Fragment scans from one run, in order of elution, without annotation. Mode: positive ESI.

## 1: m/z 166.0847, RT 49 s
dominant (over 25%) at m/z 120.0818, 166.0880.
intermediate (5 to 25%) at m/z 84.9552, 121.0827, 124.0823, 125.9845, 139.1159, 143.9998, 144.9646, 154.9629, 162.0110.

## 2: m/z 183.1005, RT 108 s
dominant (over 25%) at m/z 183.0977.
intermediate (5 to 25%) at m/z 97.9653, 159.9702, 164.0761, 165.0894, 177.9766.
minor (up to 5%) at m/z 125.0335, 125.0595, 129.0520, 141.9617, 143.9545, 159.9410, 160.9761.

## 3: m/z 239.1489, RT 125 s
dominant (over 25%) at m/z 133.0881, 154.9397, 239.1462.
intermediate (5 to 25%) at m/z 89.0580, 123.1178, 134.0845, 197.1756.

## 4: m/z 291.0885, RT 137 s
dominant (over 25%) at m/z 123.0429, 139.0373, 165.0512.
intermediate (5 to 25%) at m/z 124.0511, 140.0521, 202.0822, 205.0172, 205.0735, 207.0670, 208.0639, 229.0074, 273.0708, 275.1920, 289.1270.

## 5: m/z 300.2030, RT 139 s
dominant (over 25%) at m/z 283.1760, 284.1756.
intermediate (5 to 25%) at m/z 133.0836, 219.1018, 223.0479, 235.1018, 241.0415, 241.1031, 256.0534, 258.0938.
minor (up to 5%) at m/z 241.1432.

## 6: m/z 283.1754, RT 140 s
dominant (over 25%) at m/z 89.0582, 283.1771.
intermediate (5 to 25%) at m/z 84.0820, 107.0715, 133.0866, 177.1172, 183.0770, 222.0688, 257.0571, 270.0387, 274.1208, 281.0972.
minor (up to 5%) at m/z 192.0941, 221.1390.

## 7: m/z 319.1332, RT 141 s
dominant (over 25%) at m/z 319.1353.
intermediate (5 to 25%) at m/z 109.1006, 183.0598, 198.0824, 209.0771, 214.0410, 249.0190, 261.1399, 265.1382, 281.1055, 303.0464.
minor (up to 5%) at m/z 288.2786.

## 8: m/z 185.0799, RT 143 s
dominant (over 25%) at m/z 185.0833.
intermediate (5 to 25%) at m/z 107.0499, 145.1059, 154.0647, 157.9730, 167.1160.

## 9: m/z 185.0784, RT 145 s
dominant (over 25%) at m/z 163.1150, 185.0809.
intermediate (5 to 25%) at m/z 125.0590, 133.0719, 138.9706, 139.1110, 153.0572, 154.0582, 167.1096, 168.1078, 169.0115, 169.8263, 178.9761, 181.1295.

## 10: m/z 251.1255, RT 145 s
dominant (over 25%) at m/z 251.1240.
minor (up to 5%) at m/z 97.0664, 109.0586, 117.0827, 125.0278, 171.0427, 209.1145, 215.1287, 233.1172, 245.1172.

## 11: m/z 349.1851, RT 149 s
dominant (over 25%) at m/z 185.0815, 349.1843.
intermediate (5 to 25%) at m/z 154.0565, 186.0853.
minor (up to 5%) at m/z 187.0859, 199.0691, 212.0795, 244.1083, 247.0407, 266.0357, 278.1124, 331.1858, 333.1430, 347.1617.

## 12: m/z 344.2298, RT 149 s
dominant (over 25%) at m/z 327.2000, 328.2040.
intermediate (5 to 25%) at m/z 133.0873, 177.1062, 329.1974, 344.2296.
minor (up to 5%) at m/z 89.0578, 107.0837, 221.1397, 239.1452, 275.1675, 283.1789, 305.1721, 313.1024.

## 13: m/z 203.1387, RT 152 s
dominant (over 25%) at m/z 203.1363.
intermediate (5 to 25%) at m/z 105.0320, 123.0752, 127.0747, 132.0780, 141.9605, 142.1219, 185.1179, 187.1003, 195.0253.

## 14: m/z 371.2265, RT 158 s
dominant (over 25%) at m/z 133.0874, 177.1104, 371.2319.
intermediate (5 to 25%) at m/z 89.0574, 134.0857, 221.1349, 239.1591, 249.0865, 250.0591, 265.1551, 283.1816, 299.0365, 327.2012, 369.1818.

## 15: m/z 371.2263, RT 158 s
dominant (over 25%) at m/z 89.0612, 133.0871, 177.0487, 177.1093, 179.1130, 192.0829, 209.1530, 219.0609, 268.9205, 283.1753, 304.1786, 306.0334, 323.1978, 369.2401.

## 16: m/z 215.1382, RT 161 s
dominant (over 25%) at m/z 215.1366.
intermediate (5 to 25%) at m/z 173.0571, 197.1104, 197.1954, 205.0505.

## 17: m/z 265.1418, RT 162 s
dominant (over 25%) at m/z 265.1400.
intermediate (5 to 25%) at m/z 104.0599, 142.0815, 159.0771, 159.1178, 171.0786, 175.0740, 181.0666, 186.1072, 189.0922, 194.0875, 203.0676, 247.1255, 249.1149.

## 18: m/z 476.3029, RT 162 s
dominant (over 25%) at m/z 89.0602, 115.0414, 209.1156, 212.0076, 215.1322, 386.1248, 459.2798, 460.1521, 474.1837.
intermediate (5 to 25%) at m/z 153.1276, 310.2084, 316.1466, 328.1154, 457.2454.

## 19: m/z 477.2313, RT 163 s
dominant (over 25%) at m/z 459.2788, 477.2280.
intermediate (5 to 25%) at m/z 133.0486, 133.0897, 202.1050, 209.0977, 231.0965, 251.1184, 252.1241, 264.1295, 283.1829, 293.1373, 353.1013, 371.2309.

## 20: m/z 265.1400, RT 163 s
dominant (over 25%) at m/z 159.1155, 193.0811, 265.1425.
intermediate (5 to 25%) at m/z 122.9818, 156.1087, 207.1048, 217.1164, 247.1321, 248.0867.

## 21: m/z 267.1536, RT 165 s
dominant (over 25%) at m/z 85.1047, 123.1132, 143.0326, 145.0951, 173.0693, 192.0612, 213.1116, 223.1593, 231.1245, 233.1267, 249.1053, 249.1470, 250.1456, 265.2205.

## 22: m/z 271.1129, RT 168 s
dominant (over 25%) at m/z 271.1152.
intermediate (5 to 25%) at m/z 119.0466, 145.0827, 157.0721, 193.0737, 201.1043, 212.0888, 221.1547, 229.0179, 235.1294, 242.1001, 253.1572, 253.2095.

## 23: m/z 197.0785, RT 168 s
dominant (over 25%) at m/z 197.0777.
intermediate (5 to 25%) at m/z 128.0606.

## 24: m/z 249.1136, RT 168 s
dominant (over 25%) at m/z 249.1144.
intermediate (5 to 25%) at m/z 125.1015, 157.0853, 160.0855, 173.1222, 175.1017, 195.1175, 199.0724, 204.0892, 213.1042, 221.1144, 231.1194, 235.0928, 247.0898.

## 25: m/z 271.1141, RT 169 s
dominant (over 25%) at m/z 271.1180.
intermediate (5 to 25%) at m/z 95.0465, 129.0557, 165.0650, 167.1099, 179.1051, 191.1032, 193.0605, 229.0215, 231.0535, 247.0266, 247.2458, 249.0607.

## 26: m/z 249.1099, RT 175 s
dominant (over 25%) at m/z 107.0450, 133.0721, 157.0643, 159.0795, 170.0673, 175.0663, 187.0755, 199.0789, 205.0817, 216.0769, 221.1196, 231.1210, 232.1004.
intermediate (5 to 25%) at m/z 231.1031.

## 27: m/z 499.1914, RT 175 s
dominant (over 25%) at m/z 499.1974.
intermediate (5 to 25%) at m/z 181.0428, 243.0450, 257.9540, 275.0579, 283.0611, 315.1503, 335.1542, 336.1358, 349.0795, 354.1009, 371.1161, 415.0066, 497.2634.

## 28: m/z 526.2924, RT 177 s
dominant (over 25%) at m/z 181.0497, 526.2917.
intermediate (5 to 25%) at m/z 170.0567, 175.0957, 181.0799, 182.0524, 185.0766, 200.0640, 219.1003, 270.0751, 281.1350, 325.0834, 344.7601, 524.3346.

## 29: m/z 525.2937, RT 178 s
dominant (over 25%) at m/z 525.2900.
intermediate (5 to 25%) at m/z 181.0487, 182.0549, 283.1202.
minor (up to 5%) at m/z 167.0739, 169.0800, 219.0966, 267.1717, 269.0940, 282.1441, 328.1345, 332.1323, 343.1068, 373.0650.

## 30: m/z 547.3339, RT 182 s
dominant (over 25%) at m/z 89.0588, 133.0843, 177.1119.
intermediate (5 to 25%) at m/z 90.0640, 107.0737, 175.0982, 227.0210, 279.1120, 301.9822, 305.9842, 321.9256, 327.2025, 503.3102, 509.1218.

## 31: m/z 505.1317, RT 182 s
dominant (over 25%) at m/z 505.1367.
intermediate (5 to 25%) at m/z 147.0475, 167.0329, 167.0776, 199.0580, 209.1433, 210.1650, 247.1010, 301.1010, 377.1303, 407.0604, 450.1887, 463.2552, 502.2252.

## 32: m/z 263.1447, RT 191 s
dominant (over 25%) at m/z 153.0583, 189.1094, 227.1281, 245.1391.
intermediate (5 to 25%) at m/z 124.0823, 126.0979, 165.0860, 171.1056, 175.0523, 189.0932, 221.0807, 225.1597, 227.7987.

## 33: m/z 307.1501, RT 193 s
dominant (over 25%) at m/z 109.0245, 291.2299, 307.1485.
intermediate (5 to 25%) at m/z 173.1321, 185.0444, 218.8624, 289.1800, 290.1463, 305.1332, 305.1548.

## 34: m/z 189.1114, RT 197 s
dominant (over 25%) at m/z 99.0803, 107.0899, 125.1006, 170.1232, 171.1036, 173.0850.

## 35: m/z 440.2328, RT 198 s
dominant (over 25%) at m/z 167.0705, 405.1878.
intermediate (5 to 25%) at m/z 127.0390, 151.0732, 161.0936, 163.0826, 165.0571, 192.0741, 249.0914, 338.2027, 355.1501, 401.1885, 406.1933, 421.2072.

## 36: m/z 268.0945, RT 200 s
dominant (over 25%) at m/z 93.0733, 95.0474, 107.0456, 155.0515, 209.1179, 215.1367, 249.1132, 249.1478.
intermediate (5 to 25%) at m/z 135.1223, 156.9897, 163.0054, 193.0873, 250.1191, 251.0247.

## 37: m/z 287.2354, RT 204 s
dominant (over 25%) at m/z 184.1692, 287.2313.
intermediate (5 to 25%) at m/z 125.0574, 127.1099, 147.0414, 167.1086, 171.1024, 184.1234, 185.1714, 203.0328, 268.0978, 268.1989, 269.2098, 285.1499.

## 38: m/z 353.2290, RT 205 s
dominant (over 25%) at m/z 353.2286.
intermediate (5 to 25%) at m/z 127.0333, 181.0862, 251.1278, 251.1634, 266.0201, 307.1461, 308.1581, 309.2001, 335.2038, 336.2285, 337.0680, 351.1731, 351.2105.

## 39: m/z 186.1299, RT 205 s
dominant (over 25%) at m/z 163.1155.
intermediate (5 to 25%) at m/z 121.0622, 127.0926, 134.0065, 139.1095, 161.0544, 161.9712, 164.1073, 167.1155, 168.0731, 177.0257.

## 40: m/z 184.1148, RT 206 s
dominant (over 25%) at m/z 107.0835, 156.1371, 159.0818, 161.0959, 162.1049, 184.1159.
intermediate (5 to 25%) at m/z 100.9330, 137.0927, 157.1395, 160.9700, 163.1076, 179.1091.

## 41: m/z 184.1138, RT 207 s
dominant (over 25%) at m/z 163.1172, 184.1134.
intermediate (5 to 25%) at m/z 125.0322, 131.9609, 155.0829, 156.1407, 157.1469, 159.9710, 179.1073, 179.2013, 181.1297, 182.0545.

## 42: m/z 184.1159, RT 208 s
dominant (over 25%) at m/z 156.1318, 156.1495, 161.0981, 184.1168.
intermediate (5 to 25%) at m/z 98.9749, 101.8587, 143.0855, 157.1395, 177.9804, 178.9695, 181.0229, 181.1281.

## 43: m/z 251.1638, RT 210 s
dominant (over 25%) at m/z 251.1614.
intermediate (5 to 25%) at m/z 163.0811, 191.0843, 223.1642, 224.0027, 233.0546.

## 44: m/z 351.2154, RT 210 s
dominant (over 25%) at m/z 351.2122.
intermediate (5 to 25%) at m/z 137.0539, 162.9997, 293.1696, 310.1277, 333.1953, 349.1921.
minor (up to 5%) at m/z 195.0948, 197.0967, 253.1131, 259.0830, 283.0065, 315.1950, 321.0336.

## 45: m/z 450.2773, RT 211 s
dominant (over 25%) at m/z 133.0861, 177.1110, 327.1909.
intermediate (5 to 25%) at m/z 89.0611, 90.0632, 107.0746, 131.0726, 134.0956, 178.1174, 223.1271, 283.1807, 328.1937, 349.1201, 435.2287.

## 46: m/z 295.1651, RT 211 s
dominant (over 25%) at m/z 277.1579.
intermediate (5 to 25%) at m/z 176.0626, 199.0736, 203.1340, 215.1238, 231.2088, 235.1669, 241.1550, 249.1069, 257.0675, 261.1367, 268.1844, 278.1599.
minor (up to 5%) at m/z 240.2310.

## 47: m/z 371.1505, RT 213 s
dominant (over 25%) at m/z 167.0690, 168.0781, 175.0805, 199.0742, 309.1127, 341.1388, 342.1402, 371.1535.
intermediate (5 to 25%) at m/z 133.0683, 203.0865, 223.0939, 237.1720, 295.1578, 313.1383.

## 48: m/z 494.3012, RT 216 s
dominant (over 25%) at m/z 87.0436, 89.0609, 133.0854, 177.1144, 221.1411.
intermediate (5 to 25%) at m/z 131.0694, 134.0891, 191.0892, 223.1466, 225.0915, 257.0762, 265.1638, 353.2147, 371.2317.

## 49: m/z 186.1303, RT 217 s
dominant (over 25%) at m/z 163.1143, 186.1306.
intermediate (5 to 25%) at m/z 113.0205, 126.0566, 127.0904, 135.9654, 145.1027, 156.9639, 163.9420, 164.1173, 166.1247, 181.1230, 182.1274.

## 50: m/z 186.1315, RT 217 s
dominant (over 25%) at m/z 163.1127, 181.1265, 186.1308.
intermediate (5 to 25%) at m/z 98.0455, 114.0656, 121.0696, 125.0276, 125.0588, 126.0854, 145.1091, 164.1146, 177.1277, 181.9480, 182.1254.

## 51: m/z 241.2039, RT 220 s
dominant (over 25%) at m/z 84.0784, 123.1152, 140.1402, 196.9808, 206.1734, 217.0480, 241.2023.
intermediate (5 to 25%) at m/z 143.0660, 165.0922, 166.0915, 179.1059, 203.0566, 204.1225.

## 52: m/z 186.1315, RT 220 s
dominant (over 25%) at m/z 121.0986, 163.1149, 181.1238, 186.1294.
intermediate (5 to 25%) at m/z 81.0711, 108.0524, 146.1077, 149.0615, 181.9526.

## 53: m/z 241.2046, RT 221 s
dominant (over 25%) at m/z 95.0834, 123.1166, 124.1219, 225.1139, 232.0513, 241.2040.
intermediate (5 to 25%) at m/z 124.0018, 154.1328, 197.1125.

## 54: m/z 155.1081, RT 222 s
dominant (over 25%) at m/z 85.0244, 95.0846, 109.0970, 119.0818, 137.0949, 155.1083.
intermediate (5 to 25%) at m/z 110.1033.

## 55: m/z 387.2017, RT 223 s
dominant (over 25%) at m/z 387.1971.
intermediate (5 to 25%) at m/z 89.0599, 103.0772, 109.0624, 133.0904, 171.0329, 193.0804, 193.1254, 210.0999, 214.0849, 221.1371, 265.1053, 285.1167, 385.1899.

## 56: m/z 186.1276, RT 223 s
dominant (over 25%) at m/z 163.1136, 181.1200, 186.1311.
intermediate (5 to 25%) at m/z 93.0354, 97.9931, 107.0523, 115.9996, 121.0725, 127.0713, 135.0836, 143.9990, 145.1057, 161.9986, 164.1142.

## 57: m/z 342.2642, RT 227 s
dominant (over 25%) at m/z 342.2604.
intermediate (5 to 25%) at m/z 159.0781, 169.0580, 181.0463, 221.0989, 233.0611, 239.0876, 263.2115, 273.1805, 291.1972, 307.1780, 309.1755, 326.1423.
minor (up to 5%) at m/z 221.1521.

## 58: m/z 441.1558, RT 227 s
dominant (over 25%) at m/z 441.1492.
intermediate (5 to 25%) at m/z 109.1003, 137.0619, 143.1034, 173.0597, 181.0513, 223.1026, 273.1035, 279.0813, 283.1183, 319.2171, 321.1717, 337.0956, 403.1887.

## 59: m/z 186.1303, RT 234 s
dominant (over 25%) at m/z 163.1136, 186.1319.
intermediate (5 to 25%) at m/z 85.0675, 98.0479, 145.9253, 152.0221, 164.1156, 181.1290, 182.1296.
minor (up to 5%) at m/z 98.0958, 153.9572, 167.1340, 169.0249.

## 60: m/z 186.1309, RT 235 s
dominant (over 25%) at m/z 163.1150, 181.1223, 186.1297.
intermediate (5 to 25%) at m/z 96.0115, 99.0607, 145.1061, 146.1142, 164.1181.
minor (up to 5%) at m/z 129.0676, 143.0907, 163.1566.

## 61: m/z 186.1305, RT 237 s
dominant (over 25%) at m/z 163.1134, 181.1222, 186.1310.
intermediate (5 to 25%) at m/z 93.0336, 127.0913, 128.0965, 145.0982, 153.1297, 163.0313.
minor (up to 5%) at m/z 75.0277, 144.0647, 151.1088, 165.1175, 181.9442.

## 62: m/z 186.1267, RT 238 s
dominant (over 25%) at m/z 163.1157, 181.1270.
intermediate (5 to 25%) at m/z 77.0041, 127.0955, 145.1064, 163.1476, 164.1203, 182.1250.
minor (up to 5%) at m/z 135.0063, 161.1035, 183.1333.

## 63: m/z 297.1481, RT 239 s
dominant (over 25%) at m/z 213.0930, 279.1341, 297.1454.
intermediate (5 to 25%) at m/z 95.0824, 96.0869, 191.0884, 193.0621, 198.0679, 211.0668, 219.0755, 237.0940, 238.0937, 261.1318, 264.1111.

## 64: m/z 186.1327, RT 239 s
dominant (over 25%) at m/z 163.1134, 181.1249, 182.1267, 186.1322.
intermediate (5 to 25%) at m/z 75.0277, 99.0807, 107.0898, 120.0510, 145.1036, 146.1029, 164.1160, 165.1073.

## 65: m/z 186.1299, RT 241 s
dominant (over 25%) at m/z 163.1147, 186.1309.
intermediate (5 to 25%) at m/z 93.0399, 127.0923, 145.1023, 164.1163, 181.1248.
minor (up to 5%) at m/z 147.0817, 162.0081.

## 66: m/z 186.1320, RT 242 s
dominant (over 25%) at m/z 163.1159, 181.1235, 186.1313.
intermediate (5 to 25%) at m/z 89.0436, 93.0331, 127.0904, 128.9973, 135.0851, 145.1007, 146.1037, 164.1168.
minor (up to 5%) at m/z 172.1300, 181.0376.

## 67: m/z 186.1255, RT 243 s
dominant (over 25%) at m/z 145.1042, 163.1134, 181.1241.
intermediate (5 to 25%) at m/z 97.0464, 127.0932, 128.0920, 135.9922, 137.1366, 144.0897, 164.1122, 182.1248.
minor (up to 5%) at m/z 95.0170, 107.0508, 181.9535.

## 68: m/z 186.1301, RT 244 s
dominant (over 25%) at m/z 163.1157, 164.1163, 181.1274, 186.1319.
intermediate (5 to 25%) at m/z 145.1036, 182.1254.
minor (up to 5%) at m/z 93.0376.

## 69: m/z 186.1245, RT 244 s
dominant (over 25%) at m/z 163.1151, 181.1297.
intermediate (5 to 25%) at m/z 75.0253, 93.0410, 145.1048, 146.0958, 164.1152, 167.1026, 181.9508.
minor (up to 5%) at m/z 107.0506, 182.1335, 183.1250.

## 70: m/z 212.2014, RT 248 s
dominant (over 25%) at m/z 212.2027.
intermediate (5 to 25%) at m/z 193.1597.
minor (up to 5%) at m/z 143.1271, 194.1620.

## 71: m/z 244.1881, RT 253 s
dominant (over 25%) at m/z 226.1781.
intermediate (5 to 25%) at m/z 93.0718, 109.0633, 163.1451, 181.1674, 185.1540, 226.1483, 226.2140, 227.1809, 227.2211, 228.1888, 244.1917.

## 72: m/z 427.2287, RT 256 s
dominant (over 25%) at m/z 230.0421, 235.1656, 236.0606, 239.1247, 265.1406, 267.1132, 278.0858, 307.1611, 311.1848, 372.2170, 382.1283, 387.0079, 391.2104, 425.2472.

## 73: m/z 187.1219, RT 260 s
dominant (over 25%) at m/z 187.1193.
intermediate (5 to 25%) at m/z 79.0182, 99.0585, 140.9965, 145.0978, 163.1178, 164.1118, 169.1524, 181.1159, 181.9599.

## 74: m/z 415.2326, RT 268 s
dominant (over 25%) at m/z 415.2366.
intermediate (5 to 25%) at m/z 97.0976, 99.0415, 107.0813, 125.0960, 157.0749, 189.1118, 193.1222, 203.1532, 209.1234, 224.1472, 237.1611, 257.1459, 407.0267.

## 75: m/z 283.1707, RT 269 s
dominant (over 25%) at m/z 107.0497, 189.1288, 283.1715.
intermediate (5 to 25%) at m/z 103.0352, 108.0516, 137.0638, 169.1380, 179.0823, 219.0615, 235.0411, 245.2255, 249.1437, 265.1764, 266.0938.

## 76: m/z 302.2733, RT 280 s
dominant (over 25%) at m/z 113.0647, 245.0065, 266.2467, 285.2086.
intermediate (5 to 25%) at m/z 137.0574, 161.1294, 193.0078, 200.2097, 203.1434, 209.1104, 221.1189, 267.2424, 278.1915, 285.2464.

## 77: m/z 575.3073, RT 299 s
dominant (over 25%) at m/z 177.1140, 213.1082, 227.1283, 383.2002, 383.2262, 387.1955, 397.2306, 398.2202, 401.2214, 539.2852, 557.2913, 558.2977, 573.3152, 575.3156.

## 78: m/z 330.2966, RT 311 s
dominant (over 25%) at m/z 294.2816.
intermediate (5 to 25%) at m/z 159.0141, 173.1163, 187.0240, 193.0308, 211.2121, 238.1132, 260.1880, 264.2649, 265.2778, 279.2391, 293.2210, 297.2341, 311.2348.

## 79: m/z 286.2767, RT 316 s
dominant (over 25%) at m/z 268.2632.
intermediate (5 to 25%) at m/z 95.0860, 131.0897, 189.1150, 197.1915, 239.2563, 250.1854, 250.2409, 267.1917, 269.2714.

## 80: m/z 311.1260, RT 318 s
dominant (over 25%) at m/z 311.1296.
intermediate (5 to 25%) at m/z 95.0899, 126.1323, 142.9355, 161.1301, 165.1354, 166.0745, 167.1066, 198.1837, 233.1871, 291.1974, 293.2142, 295.2224.

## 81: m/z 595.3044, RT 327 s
dominant (over 25%) at m/z 595.3062.
intermediate (5 to 25%) at m/z 161.0933, 207.1364, 211.0952, 239.1437, 272.1174, 329.1325, 337.2730, 402.2341, 407.2092, 423.1965, 437.2127, 546.3356, 593.3496.

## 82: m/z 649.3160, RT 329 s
dominant (over 25%) at m/z 649.3194.
intermediate (5 to 25%) at m/z 117.0855, 209.1168, 213.1032, 224.1020, 230.1568, 249.1086, 269.0630, 300.2905, 423.1931, 461.2120, 493.3082, 559.3207, 647.3645.

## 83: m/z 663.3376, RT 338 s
dominant (over 25%) at m/z 663.3356.
intermediate (5 to 25%) at m/z 115.0730, 173.0939, 209.1322, 227.1317, 249.1148, 261.1424, 415.2423, 475.2246, 477.2411, 491.3165.
minor (up to 5%) at m/z 184.0744, 239.1271, 418.2527.

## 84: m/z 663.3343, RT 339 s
dominant (over 25%) at m/z 663.3329.
intermediate (5 to 25%) at m/z 155.1427, 221.1519, 247.0841, 249.1093, 295.2380, 475.2283.
minor (up to 5%) at m/z 189.1320, 192.1110, 299.1024, 323.1929, 427.2296, 661.3386, 661.4280.

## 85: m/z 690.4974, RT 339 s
dominant (over 25%) at m/z 690.5014.
intermediate (5 to 25%) at m/z 117.0915, 149.0591, 161.1208, 177.0964, 177.1126, 207.1019, 221.1131, 221.1458, 296.2017, 328.1542, 373.2088, 634.0741, 673.4674.

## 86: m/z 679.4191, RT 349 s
dominant (over 25%) at m/z 679.4191.
intermediate (5 to 25%) at m/z 227.1978, 249.1122, 491.3112, 492.3149, 677.3578.
minor (up to 5%) at m/z 88.0336, 95.0495, 133.0825, 408.3482, 465.2881, 639.3647, 645.3870, 677.4457.

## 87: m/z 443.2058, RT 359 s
dominant (over 25%) at m/z 363.3109, 443.2049.
intermediate (5 to 25%) at m/z 195.1217, 321.2718, 364.3120, 365.3148, 423.2417, 441.3727.
minor (up to 5%) at m/z 151.0957, 187.1466, 188.0900, 229.0467, 287.0681, 366.3141.

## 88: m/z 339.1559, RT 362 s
dominant (over 25%) at m/z 81.0706, 339.1537.
intermediate (5 to 25%) at m/z 117.0689, 123.1137, 137.1312, 142.9335, 155.1237, 167.1025, 189.1610, 263.1786, 285.1923, 303.0123, 305.2338, 321.2432.

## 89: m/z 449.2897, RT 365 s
dominant (over 25%) at m/z 95.0525, 123.0425, 170.0807, 175.1098, 184.1188, 192.8770, 209.1569, 217.1525, 225.0711, 247.1725, 313.2356, 353.2378, 379.2404, 447.2652.

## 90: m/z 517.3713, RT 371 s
dominant (over 25%) at m/z 517.3726.
intermediate (5 to 25%) at m/z 203.1048, 217.1451, 227.2049, 267.1129, 269.1881, 283.2602, 289.1724, 373.2346, 496.2328, 501.4244, 515.2910, 515.3406, 515.3657.

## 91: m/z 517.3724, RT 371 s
dominant (over 25%) at m/z 517.3672.
intermediate (5 to 25%) at m/z 227.2008, 239.1536, 251.1222, 467.2093.
minor (up to 5%) at m/z 112.0827, 192.1765, 226.1646, 227.1308, 246.1596, 263.2002, 271.2010, 304.1353, 312.2540.

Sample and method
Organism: Homo sapiens
MS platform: maXis
Preparation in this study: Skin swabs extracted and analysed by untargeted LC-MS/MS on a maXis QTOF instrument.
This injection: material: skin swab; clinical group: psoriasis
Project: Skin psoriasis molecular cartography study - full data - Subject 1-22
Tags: Skin, Psoriasis
